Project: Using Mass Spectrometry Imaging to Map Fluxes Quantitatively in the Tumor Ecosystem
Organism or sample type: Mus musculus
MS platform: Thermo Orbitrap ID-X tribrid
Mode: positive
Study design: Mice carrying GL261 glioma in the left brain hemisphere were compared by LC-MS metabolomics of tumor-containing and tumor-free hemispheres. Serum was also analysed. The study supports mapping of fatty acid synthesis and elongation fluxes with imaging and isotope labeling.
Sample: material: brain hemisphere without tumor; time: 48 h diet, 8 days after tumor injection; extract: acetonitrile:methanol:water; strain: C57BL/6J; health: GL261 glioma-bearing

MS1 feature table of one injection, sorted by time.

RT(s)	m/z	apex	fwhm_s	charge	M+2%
277	188.066	3.2e4	8	1	19
277	103.956	1.1e4	15	-	-
277	123.080	8.9e3	17	-	-
277	145.134	7.9e3	23	-	-
277	666.586	7.9e3	55	-	-
277	310.176	7.6e3	21	-	-
277	107.060	5.8e3	32	-	-
277	129.102	5.8e3	21	-	-
277	143.072	4.1e3	8	-	-
277	141.066	2.6e3	17	-	-
279	144.081	7.9e4	13	1	-
279	127.073	6.3e4	64	-	-
279	266.075	5.1e4	11	1	-
279	144.980	4.7e4	8	-	-
279	115.059	4.5e4	11	-	-
279	495.205	4.2e4	8	-	-
279	496.209	4.0e4	8	1	-
279	252.120	3.9e4	11	-	-
279	170.060	3.7e4	10	1	-
279	253.123	3.5e4	13	-	-
279	494.202	3.2e4	8	-	-
279	132.081	3.1e4	11	1	31
279	247.167	2.9e4	11	1	-
279	251.116	2.6e4	11	-	-
279	245.161	2.6e4	11	1	-
279	493.199	2.3e4	8	-	-
279	205.093	2.0e4	13	1	-
279	250.113	1.9e4	11	-	-
279	95.024	1.7e4	8	-	-
279	455.181	1.7e4	11	-	-
279	113.053	1.7e4	10	-	-
279	114.091	1.5e4	17	-	-
279	492.195	1.5e4	8	-	-
279	213.123	1.4e4	38	-	-
279	113.048	1.3e4	11	-	-
279	158.154	1.2e4	50	-	-
279	491.192	1.1e4	8	-	-
279	248.106	1.1e4	10	-	-
279	249.146	1.1e4	10	-	-
279	144.079	1.0e4	15	-	-
279	93.045	9.8e3	15	-	-
279	130.065	8.8e3	11	-	-
279	160.076	8.7e3	13	-	-
279	176.971	8.1e3	11	-	-
279	88.076	7.8e3	31	-	-
279	90.021	6.8e3	15	-	-
279	247.139	6.0e3	8	-	-
279	416.185	5.2e3	11	-	-
279	273.098	4.4e3	10	-	-
279	214.099	4.2e3	61	-	-
279	222.149	3.8e3	40	-	-
279	211.110	3.0e3	27	-	-
279	181.108	2.9e3	17	-	-
279	383.218	2.8e3	21	-	-
279	176.092	2.8e3	25	-	-
281	104.069	2.8e4	25	-	-
281	118.064	1.9e4	11	-	-
281	116.143	1.8e4	19	-	-
281	249.109	1.2e4	13	-	-
281	100.076	8.8e3	25	-	-
281	142.065	7.9e3	10	-	-
281	206.097	7.6e3	10	-	-
281	80.024	4.3e3	21	-	-
281	75.010	4.2e3	27	-	-
281	193.133	4.0e3	42	-	-
281	283.074	3.8e3	10	-	-
281	115.069	3.1e3	32	-	-
281	210.112	2.6e3	19	-	-
283	146.058	2.2e4	8	-	-
283	130.159	2.0e4	17	-	-
283	121.086	1.1e4	10	-	-
283	153.041	1.0e4	11	-	-
283	103.075	8.3e3	23	-	-
283	290.160	5.8e3	13	-	-
283	378.133	5.5e3	8	-	-
283	84.044	4.5e3	21	-	-
283	142.086	4.0e3	36	-	-
283	198.112	3.7e3	23	-	-
283	228.123	3.3e3	44	-	-
283	213.145	3.3e3	10	-	-
283	146.027	3.0e3	21	-	-
283	223.108	2.9e3	11	-	-
283	169.086	2.7e3	11	-	-
285	166.072	2.0e4	8	-	-
285	383.150	1.3e4	11	1	28
285	86.060	1.2e4	21	-	-
285	382.146	6.7e3	10	-	-
285	111.055	6.3e3	23	-	-
285	381.143	6.3e3	8	-	-
285	212.113	6.0e3	27	-	-
285	547.916	5.0e3	25	-	-
285	90.055	4.9e3	8	-	-
285	170.117	4.6e3	11	-	-
285	234.108	4.0e3	10	-	-
285	152.107	3.9e3	15	-	-
285	261.121	3.4e3	25	-	-
285	172.097	2.9e3	42	-	-
285	156.077	2.7e3	19	-	-
285	122.071	2.6e3	12	-	-
287	457.112	2.9e4	13	1	-
